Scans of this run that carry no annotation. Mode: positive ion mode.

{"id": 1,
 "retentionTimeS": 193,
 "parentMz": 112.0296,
 "mz": [112.0302, 110.0175, 106.0149, 100.0062, 99.0222, 98.0167, 97.0102, 93.0215, 90.9460, 88.9940, 84.0144],
 "intensity": [999, 90, 110, 79, 90, 124, 38, 234, 38, 76, 131]}

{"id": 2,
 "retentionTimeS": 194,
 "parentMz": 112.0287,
 "mz": [112.0282, 109.0292, 103.0250, 100.0288, 99.0176, 99.0024, 98.0200, 93.0182, 87.0034, 84.0165, 79.0166, 75.0084],
 "intensity": [999, 85, 65, 81, 65, 74, 87, 309, 57, 70, 57, 70]}

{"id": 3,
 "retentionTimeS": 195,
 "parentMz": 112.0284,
 "mz": [112.0280, 107.0110, 100.0150, 99.0206, 93.0194, 90.1191, 90.0118, 88.0194, 84.0807, 84.0153],
 "intensity": [999, 90, 189, 58, 84, 64, 99, 64, 46, 87]}

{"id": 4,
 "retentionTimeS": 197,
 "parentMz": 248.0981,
 "mz": [248.0983, 226.1535, 219.0352, 212.1350, 202.0938, 188.0958, 186.0046, 178.0099, 168.9270, 148.0871, 142.0927, 132.0138, 131.0174, 121.0321],
 "intensity": [999, 155, 163, 171, 196, 171, 130, 102, 106, 102, 294, 122, 175, 106]}

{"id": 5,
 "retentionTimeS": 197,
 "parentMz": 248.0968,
 "mz": [248.0934, 241.0754, 237.0613, 230.0833, 224.1497, 202.0940, 186.9393, 174.0568, 132.9571, 132.0175, 131.0145, 112.0288, 103.0377, 81.0683],
 "intensity": [999, 106, 110, 106, 126, 155, 114, 196, 114, 163, 294, 143, 126, 98]}

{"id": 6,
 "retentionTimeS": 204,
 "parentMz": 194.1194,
 "mz": [194.1227, 177.0468, 164.9857, 156.0343, 148.9897, 141.9825, 135.0443, 81.0679],
 "intensity": [999, 75, 87, 102, 87, 53, 256, 113]}

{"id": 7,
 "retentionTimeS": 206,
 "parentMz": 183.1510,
 "mz": [183.1534, 169.0542, 169.0180, 159.9689, 156.1413, 156.0964, 147.0338, 143.0813, 143.0501, 141.9582, 115.9816, 114.9588, 113.9617, 97.9693],
 "intensity": [660, 78, 96, 369, 999, 72, 105, 78, 99, 414, 75, 69, 126, 135]}

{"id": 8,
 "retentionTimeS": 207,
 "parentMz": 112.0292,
 "mz": [112.0287, 106.0160, 99.0211, 97.0267, 96.0089, 93.0213, 84.0148, 75.0105],
 "intensity": [999, 39, 145, 91, 72, 359, 299, 97]}

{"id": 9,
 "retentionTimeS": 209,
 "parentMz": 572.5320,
 "mz": [569.2836, 562.2161, 527.0028, 526.5056, 520.8189, 487.6797, 475.9899, 466.2078, 464.7478, 461.2778, 451.4796, 269.0873, 213.1245, 151.0907],
 "intensity": [166, 153, 315, 999, 145, 153, 180, 145, 140, 140, 219, 153, 210, 166]}

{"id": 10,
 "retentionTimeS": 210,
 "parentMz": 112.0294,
 "mz": [112.0294, 99.0205, 93.0204, 92.9996, 90.9468, 90.0130, 88.0019, 75.0113],
 "intensity": [999, 307, 534, 112, 55, 88, 71, 93]}

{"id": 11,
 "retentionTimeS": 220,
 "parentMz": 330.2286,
 "mz": [330.2320, 311.9475, 311.2943, 307.0833, 283.0424, 261.8184, 245.3089, 238.2429, 195.1205, 177.1632, 175.1117, 158.9685, 149.0659, 112.0869],
 "intensity": [999, 144, 204, 144, 154, 159, 189, 144, 169, 169, 169, 154, 179, 174]}

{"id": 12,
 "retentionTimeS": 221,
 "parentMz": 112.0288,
 "mz": [112.0293, 110.0201, 102.0285, 98.0195, 97.0101, 93.0193, 90.0165, 84.0194],
 "intensity": [999, 66, 70, 123, 64, 436, 55, 83]}

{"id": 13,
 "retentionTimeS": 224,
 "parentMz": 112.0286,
 "mz": [112.0293, 110.0634, 99.0207, 98.0228, 97.0275, 93.0204, 88.0046, 84.0416, 83.9840, 82.9727, 75.0427],
 "intensity": [999, 75, 303, 96, 82, 299, 130, 55, 68, 55, 84]}

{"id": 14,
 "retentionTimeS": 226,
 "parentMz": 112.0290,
 "mz": [112.0296, 104.9771, 100.0344, 99.0174, 97.9984, 95.0154, 93.0210, 90.0163, 87.9991, 84.0315, 84.0150],
 "intensity": [999, 83, 49, 199, 131, 158, 496, 124, 41, 124, 131]}

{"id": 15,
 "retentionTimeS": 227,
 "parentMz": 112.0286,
 "mz": [112.0285, 107.0247, 106.0128, 99.0213, 98.0206, 97.9680, 93.0215, 88.0215],
 "intensity": [999, 75, 42, 211, 73, 52, 155, 25]}

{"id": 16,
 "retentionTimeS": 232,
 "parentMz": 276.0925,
 "mz": [276.0934, 258.0798, 253.9634, 230.0853, 211.0212, 202.0570, 184.0992, 174.0640, 164.9857, 159.0771, 156.0706, 120.0124, 101.0120, 91.0505],
 "intensity": [573, 133, 146, 262, 142, 493, 999, 146, 129, 133, 355, 164, 146, 160]}

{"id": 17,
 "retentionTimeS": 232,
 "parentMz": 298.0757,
 "mz": [298.0762, 256.3203, 245.1609, 236.0723, 231.0003, 222.1442, 217.1261, 207.1893, 201.8238, 193.1528, 185.0857, 139.0890, 137.1385, 135.1174],
 "intensity": [999, 85, 85, 95, 72, 75, 82, 85, 92, 92, 115, 88, 92, 88]}

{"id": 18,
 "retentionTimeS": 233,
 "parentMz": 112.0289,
 "mz": [112.0287, 108.0247, 102.0259, 99.0208, 98.0201, 97.0120, 94.9645, 93.0216, 84.0019, 79.0190],
 "intensity": [999, 46, 71, 56, 107, 56, 51, 472, 91, 89]}

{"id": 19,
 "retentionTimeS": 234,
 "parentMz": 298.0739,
 "mz": [298.0738, 287.1412, 275.2571, 266.0640, 262.1823, 258.9805, 257.2493, 254.0898, 236.1781, 229.1584, 166.0880, 165.0720, 149.0157, 85.0937],
 "intensity": [999, 59, 59, 70, 61, 59, 89, 72, 78, 106, 116, 68, 95, 76]}

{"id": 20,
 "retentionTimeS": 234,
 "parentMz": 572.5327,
 "mz": [570.7302, 527.0291, 526.5081, 491.7637, 428.7155, 424.0414, 357.2401, 246.0961, 209.1040, 201.1336, 164.9868, 150.9960, 149.0178, 136.0995],
 "intensity": [146, 274, 999, 141, 137, 146, 189, 141, 154, 141, 146, 137, 171, 154]}

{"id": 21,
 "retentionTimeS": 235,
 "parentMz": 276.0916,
 "mz": [276.0912, 265.1546, 232.0681, 232.0360, 230.0849, 216.0449, 202.0558, 188.0917, 184.0996, 176.0110, 175.0325, 174.0606, 156.0686, 121.0347],
 "intensity": [999, 79, 70, 66, 370, 54, 282, 81, 507, 54, 61, 97, 83, 52]}

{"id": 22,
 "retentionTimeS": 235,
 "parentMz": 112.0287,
 "mz": [112.0296, 110.0213, 103.0249, 102.0231, 100.0303, 99.0162, 93.0192, 90.0195, 75.0090],
 "intensity": [999, 33, 92, 33, 27, 71, 387, 65, 61]}

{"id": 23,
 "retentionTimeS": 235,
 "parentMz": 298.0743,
 "mz": [298.0787, 296.1849, 293.1952, 271.2671, 257.2485, 254.0825, 251.9976, 231.0280, 199.0700, 186.0356, 135.1178, 124.1239, 112.9912, 112.0275],
 "intensity": [999, 114, 94, 118, 138, 158, 101, 94, 87, 84, 81, 81, 87, 87]}

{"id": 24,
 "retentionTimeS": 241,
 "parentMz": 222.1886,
 "mz": [222.1885, 207.1446, 200.9577, 180.9502, 167.0235, 156.9643, 149.1322, 149.0140, 148.0778, 143.0874, 141.0370, 134.0932, 121.0123, 109.1037],
 "intensity": [999, 69, 52, 76, 83, 65, 81, 50, 59, 52, 84, 50, 55, 48]}

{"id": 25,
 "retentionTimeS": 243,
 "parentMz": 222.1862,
 "mz": [222.1872, 206.1356, 205.1969, 203.1402, 196.0752, 195.1103, 191.1239, 189.1365, 185.1279, 185.0421, 179.1227, 161.0258, 149.0105, 91.0563],
 "intensity": [999, 103, 77, 69, 72, 95, 58, 69, 61, 64, 85, 72, 61, 72]}

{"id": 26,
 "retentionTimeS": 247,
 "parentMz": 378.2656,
 "mz": [378.2676, 361.3312, 357.0892, 355.1971, 337.2115, 329.2031, 253.1125, 227.2040, 208.1399, 207.1356, 206.1602, 184.0117, 152.1065, 138.0913],
 "intensity": [999, 51, 58, 111, 84, 69, 55, 47, 47, 58, 51, 49, 70, 55]}

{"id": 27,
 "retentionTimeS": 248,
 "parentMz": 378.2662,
 "mz": [378.2638, 339.1476, 335.1696, 333.1065, 331.2110, 326.7231, 313.3171, 311.1876, 288.1156, 276.0190, 206.1165, 185.1304, 146.0995, 138.1028],
 "intensity": [999, 107, 137, 117, 111, 104, 141, 121, 131, 104, 161, 101, 104, 154]}

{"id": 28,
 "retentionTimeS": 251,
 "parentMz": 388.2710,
 "mz": [381.2050, 375.2180, 374.1079, 373.1776, 354.2378, 353.2320, 336.2291, 335.2192, 317.2157, 267.1165, 181.0911, 157.1105, 129.0557, 101.0570],
 "intensity": [163, 159, 167, 400, 200, 999, 179, 526, 571, 171, 151, 155, 436, 188]}

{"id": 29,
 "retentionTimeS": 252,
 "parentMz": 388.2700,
 "mz": [381.2119, 373.1738, 366.1740, 354.2411, 353.2328, 335.2289, 317.2091, 251.1230, 207.1782, 191.1416, 131.0903, 127.0750, 123.1173, 111.0458],
 "intensity": [228, 190, 241, 366, 999, 263, 603, 276, 194, 172, 181, 215, 181, 422]}

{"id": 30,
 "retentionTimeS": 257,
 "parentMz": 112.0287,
 "mz": [112.0287, 110.0265, 107.0131, 100.9452, 99.0202, 98.9465, 97.0307, 93.0221, 90.0170, 84.0158],
 "intensity": [999, 89, 75, 85, 331, 37, 273, 225, 95, 545]}

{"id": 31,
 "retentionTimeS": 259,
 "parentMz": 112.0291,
 "mz": [112.0286, 106.0283, 99.0203, 93.0196, 90.0070, 84.0148],
 "intensity": [999, 72, 217, 954, 91, 167]}

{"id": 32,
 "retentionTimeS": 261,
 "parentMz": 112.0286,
 "mz": [112.0297, 107.0246, 106.0173, 99.0209, 98.0101, 93.0206, 88.0060, 83.9935, 75.0478],
 "intensity": [999, 59, 81, 121, 126, 264, 79, 34, 70]}

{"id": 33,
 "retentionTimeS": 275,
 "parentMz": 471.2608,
 "mz": [471.2625, 453.2525, 443.1935, 326.7082, 318.2092, 317.2088, 299.2001, 251.1229, 211.0983, 203.1475, 171.1192, 159.0863, 137.0468, 136.9983],
 "intensity": [999, 237, 108, 105, 131, 108, 243, 122, 102, 158, 200, 122, 568, 118]}

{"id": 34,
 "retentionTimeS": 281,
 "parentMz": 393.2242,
 "mz": [393.2268, 375.2064, 357.1751, 337.1126, 307.1566, 300.0981, 249.0145, 229.0518, 189.1696, 167.0231, 164.1187, 161.1114, 113.0188, 79.0514],
 "intensity": [999, 261, 101, 98, 113, 101, 110, 139, 98, 142, 91, 113, 110, 104]}

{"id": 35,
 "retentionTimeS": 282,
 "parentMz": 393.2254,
 "mz": [393.2261, 376.2183, 375.2287, 375.1827, 348.2502, 334.2353, 323.7310, 184.9897, 174.0901, 151.1183, 149.0264, 147.9859, 139.0402, 84.9572],
 "intensity": [999, 173, 157, 124, 128, 116, 136, 124, 124, 153, 190, 124, 157, 124]}

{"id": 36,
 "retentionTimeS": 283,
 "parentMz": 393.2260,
 "mz": [393.2299, 376.2254, 375.2194, 373.2760, 325.3710, 317.2088, 311.0408, 306.1747, 296.9736, 265.9997, 229.0234, 217.8192, 193.0891, 149.0107],
 "intensity": [999, 134, 124, 129, 129, 203, 168, 129, 119, 139, 114, 163, 124, 119]}

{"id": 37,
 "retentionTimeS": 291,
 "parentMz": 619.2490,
 "mz": [547.2101, 545.2097, 528.2079, 527.1965, 447.2488, 429.2328, 411.2288, 381.6548, 350.0807, 339.2234, 285.2522, 230.1530, 135.1193, 110.0764],
 "intensity": [211, 412, 226, 999, 316, 266, 356, 201, 191, 341, 181, 171, 171, 211]}

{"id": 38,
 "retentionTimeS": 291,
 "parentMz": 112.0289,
 "mz": [112.0285, 109.9953, 106.0278, 100.0478, 99.0193, 98.9738, 93.0213, 88.0225, 80.8987, 79.0183],
 "intensity": [999, 69, 104, 80, 227, 69, 88, 158, 150, 32]}

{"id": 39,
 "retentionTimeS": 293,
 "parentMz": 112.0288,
 "mz": [112.0295, 110.0189, 109.0343, 100.0386, 99.0219, 98.0183, 93.0208, 88.0223],
 "intensity": [999, 50, 57, 60, 129, 55, 92, 45]}

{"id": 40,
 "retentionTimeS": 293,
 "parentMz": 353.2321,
 "mz": [353.2285, 351.2195, 335.2312, 334.1751, 299.2214, 293.1420, 279.0773, 255.2139, 223.0419, 203.1101, 201.1224, 149.1379, 114.0404, 109.1044],
 "intensity": [999, 88, 72, 64, 78, 60, 64, 64, 60, 60, 66, 72, 58, 56]}

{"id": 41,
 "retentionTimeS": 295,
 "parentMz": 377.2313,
 "mz": [377.2328, 375.2867, 375.2218, 362.2075, 348.1529, 321.0518, 302.0065, 284.1364, 213.1646, 209.0393, 174.1423, 169.1246, 133.0890, 110.1053],
 "intensity": [999, 39, 134, 34, 38, 29, 29, 29, 34, 36, 38, 34, 38, 46]}

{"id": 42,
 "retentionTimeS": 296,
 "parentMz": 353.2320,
 "mz": [353.2298, 336.2216, 328.0815, 318.2135, 317.1687, 311.1977, 303.2905, 271.1861, 241.2011, 213.1394, 202.1064, 156.0374, 117.0477, 89.0536],
 "intensity": [999, 176, 162, 171, 166, 166, 152, 157, 157, 220, 152, 157, 142, 137]}

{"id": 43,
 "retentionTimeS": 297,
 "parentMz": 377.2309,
 "mz": [377.2304, 375.2119, 359.2147, 358.2740, 339.2300, 305.0172, 256.7292, 246.2767, 230.1325, 173.1381, 173.0638, 164.9316, 157.9868, 139.9461],
 "intensity": [999, 238, 123, 90, 66, 99, 88, 90, 93, 63, 93, 63, 99, 79]}

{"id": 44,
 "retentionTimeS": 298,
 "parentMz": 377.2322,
 "mz": [377.2354, 375.2097, 359.2230, 344.2269, 335.2907, 309.0944, 303.0397, 206.0297, 185.1344, 167.1368, 141.1694, 131.0054, 113.1008, 102.0925],
 "intensity": [999, 115, 97, 72, 82, 77, 74, 79, 67, 67, 90, 136, 64, 72]}

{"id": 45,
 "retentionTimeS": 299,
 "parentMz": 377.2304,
 "mz": [377.2309, 375.2889, 375.2100, 360.9841, 360.1198, 331.2133, 330.6668, 319.1868, 275.2071, 212.1439, 203.1116, 175.1005, 175.0270, 96.0916],
 "intensity": [999, 54, 316, 78, 65, 81, 58, 74, 58, 67, 58, 58, 52, 63]}

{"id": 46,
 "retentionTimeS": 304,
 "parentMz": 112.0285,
 "mz": [112.0285, 109.0167, 100.9452, 99.0218, 93.0197, 89.9865, 84.0123],
 "intensity": [999, 134, 83, 330, 153, 148, 142]}

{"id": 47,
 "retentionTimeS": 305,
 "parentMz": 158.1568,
 "mz": [158.1546, 156.0324, 140.1110, 114.9785, 106.9887, 74.9269],
 "intensity": [999, 160, 126, 87, 87, 112]}

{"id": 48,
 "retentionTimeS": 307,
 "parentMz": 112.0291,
 "mz": [112.0300, 110.0254, 104.9658, 103.0223, 100.0355, 99.0213, 98.0950, 95.0486, 93.0206, 90.0155, 88.0271, 84.0139, 82.9809, 74.9773],
 "intensity": [999, 269, 224, 128, 128, 383, 91, 105, 237, 119, 265, 68, 82, 141]}

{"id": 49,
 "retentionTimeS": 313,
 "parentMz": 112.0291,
 "mz": [112.0285, 100.0107, 99.0211, 93.0206, 84.0139, 75.0443],
 "intensity": [999, 33, 270, 284, 79, 60]}

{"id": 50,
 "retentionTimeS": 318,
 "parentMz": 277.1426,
 "mz": [277.1413, 269.1316, 266.1730, 252.9637, 241.1739, 239.1397, 229.9647, 226.0910, 206.1093, 203.0273, 195.1421, 177.0093, 142.0854],
 "intensity": [999, 135, 143, 70, 91, 148, 91, 100, 48, 152, 78, 87, 148]}

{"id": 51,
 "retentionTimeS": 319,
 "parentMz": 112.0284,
 "mz": [112.0283, 109.0323, 107.0236, 106.0141, 104.0499, 102.0265, 99.0197, 98.0184, 93.0204, 84.0157, 82.9805, 79.0175, 75.0509, 75.0105],
 "intensity": [999, 87, 187, 87, 105, 117, 307, 117, 451, 78, 78, 187, 153, 75]}

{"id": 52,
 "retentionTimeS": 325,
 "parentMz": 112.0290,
 "mz": [112.0283, 109.0201, 99.0227, 93.0199, 84.0137],
 "intensity": [999, 67, 71, 232, 48]}

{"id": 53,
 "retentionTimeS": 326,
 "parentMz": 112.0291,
 "mz": [112.0273, 109.0390, 103.0196, 99.0210, 93.0197, 84.0145],
 "intensity": [999, 145, 113, 124, 668, 236]}

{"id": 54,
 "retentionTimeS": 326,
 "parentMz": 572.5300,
 "mz": [550.9729, 535.5031, 528.4955, 527.0042, 526.5092, 526.2713, 440.5368, 431.2479, 427.0205, 322.0413, 301.7701, 203.0600, 149.0147, 131.0090],
 "intensity": [87, 129, 84, 242, 999, 90, 84, 113, 84, 87, 84, 76, 177, 87]}

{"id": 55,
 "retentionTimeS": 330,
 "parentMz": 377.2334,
 "mz": [377.2305, 375.2143, 355.2043, 351.8622, 337.2142, 329.1978, 326.0386, 317.1969, 303.2201, 265.1217, 216.1691, 210.9812, 206.9011, 204.1081],
 "intensity": [999, 218, 127, 91, 156, 94, 134, 94, 105, 109, 105, 98, 102, 131]}

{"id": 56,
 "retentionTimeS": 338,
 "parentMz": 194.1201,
 "mz": [194.1221, 192.1064, 178.1234, 175.0280, 173.0704, 171.0041, 167.0250, 165.0078, 164.9885, 152.1079, 147.1189, 135.0446, 130.9287, 97.9915],
 "intensity": [999, 77, 77, 93, 112, 90, 144, 90, 150, 80, 74, 157, 90, 74]}

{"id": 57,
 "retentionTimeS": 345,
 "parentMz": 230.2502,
 "mz": [230.2503, 211.1693, 195.0696, 181.9913, 153.0131, 140.9914, 95.0833],
 "intensity": [999, 56, 68, 50, 152, 99, 74]}

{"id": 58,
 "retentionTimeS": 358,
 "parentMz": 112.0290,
 "mz": [112.0286, 109.0166, 99.0229, 98.9753, 98.0195, 93.0199, 90.0123],
 "intensity": [999, 86, 150, 86, 78, 397, 86]}

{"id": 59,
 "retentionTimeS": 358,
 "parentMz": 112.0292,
 "mz": [112.0288, 109.0217, 99.0206, 98.0213, 97.0137, 93.0204, 90.0111, 88.0260, 82.9798, 78.9977],
 "intensity": [999, 63, 113, 77, 70, 60, 91, 75, 34, 75]}

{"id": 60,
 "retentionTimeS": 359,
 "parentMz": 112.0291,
 "mz": [112.0301, 99.0215, 98.9863, 97.0277, 93.0218, 88.0219, 88.0024, 84.0136, 82.9799],
 "intensity": [999, 130, 53, 95, 191, 74, 61, 228, 58]}

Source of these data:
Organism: Mus musculus
Mass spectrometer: maXis
Sample: genotype: Cd8a knockout; time: 6 months; treatment: high-fat diet; extract: ethanol-water (9:1); material: feces; strain: C57Bl/6; method: reverse phase C18, ESI positive, maXis Impact HD; antibiotics: none; health: obese, CD8KO
Project: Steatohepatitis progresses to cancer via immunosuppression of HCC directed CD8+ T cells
